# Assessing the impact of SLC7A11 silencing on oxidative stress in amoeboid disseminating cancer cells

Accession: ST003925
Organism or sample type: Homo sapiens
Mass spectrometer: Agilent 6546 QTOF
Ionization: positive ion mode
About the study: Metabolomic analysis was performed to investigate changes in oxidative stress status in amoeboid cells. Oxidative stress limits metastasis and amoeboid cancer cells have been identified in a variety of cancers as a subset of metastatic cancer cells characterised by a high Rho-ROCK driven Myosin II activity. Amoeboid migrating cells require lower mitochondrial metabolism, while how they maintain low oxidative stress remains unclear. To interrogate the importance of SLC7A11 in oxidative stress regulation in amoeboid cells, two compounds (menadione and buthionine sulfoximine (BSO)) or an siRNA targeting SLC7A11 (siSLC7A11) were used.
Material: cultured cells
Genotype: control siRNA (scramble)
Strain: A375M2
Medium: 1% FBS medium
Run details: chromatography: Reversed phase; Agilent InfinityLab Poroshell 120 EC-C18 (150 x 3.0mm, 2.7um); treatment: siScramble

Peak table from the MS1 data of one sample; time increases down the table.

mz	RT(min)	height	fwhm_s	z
533.363	18.39	5.7e3	17	-
865.256	18.39	5.4e3	4	-
361.233	18.39	5.3e3	18	-
307.186	18.41	7.7e3	18	-
221.116	18.41	7.2e3	19	-
569.390	18.41	6.6e3	7	-
413.283	18.41	6.4e3	11	-
322.345	18.41	5.5e3	18	-
551.244	18.43	1.6e4	6	1
628.404	18.44	1.5e4	37	1
315.155	18.44	1.3e4	7	1
664.362	18.44	6.9e3	6	-
425.249	18.44	5.9e3	8	-
428.372	18.46	2.5e4	5	1
389.171	18.46	1.1e4	8	1
540.855	18.46	9.2e3	19	2
400.340	18.46	8.6e3	6	-
249.156	18.46	6.6e3	20	-
383.160	18.48	1.4e4	8	1
223.063	18.48	9.0e3	5	-
552.275	18.48	8.8e3	5	-
426.356	18.48	8.3e3	5	-
337.073	18.49	1.8e4	5	1
628.906	18.49	1.2e4	41	-
433.338	18.49	1.1e4	5	-
625.927	18.49	9.2e3	34	2
369.189	18.49	9.1e3	11	-
539.243	18.49	7.8e3	5	-
434.338	18.49	6.1e3	16	-
544.337	18.49	5.9e3	9	-
418.243	18.49	5.5e3	9	-
281.050	18.49	5.3e3	7	-
317.171	18.51	1.4e4	6	-
653.359	18.51	1.2e4	6	1
397.139	18.51	1.2e4	5	1
209.153	18.51	1.0e4	6	-
566.319	18.51	7.1e3	6	-
295.188	18.51	6.6e3	9	-
381.180	18.53	1.8e4	5	-
359.199	18.53	1.1e4	6	-
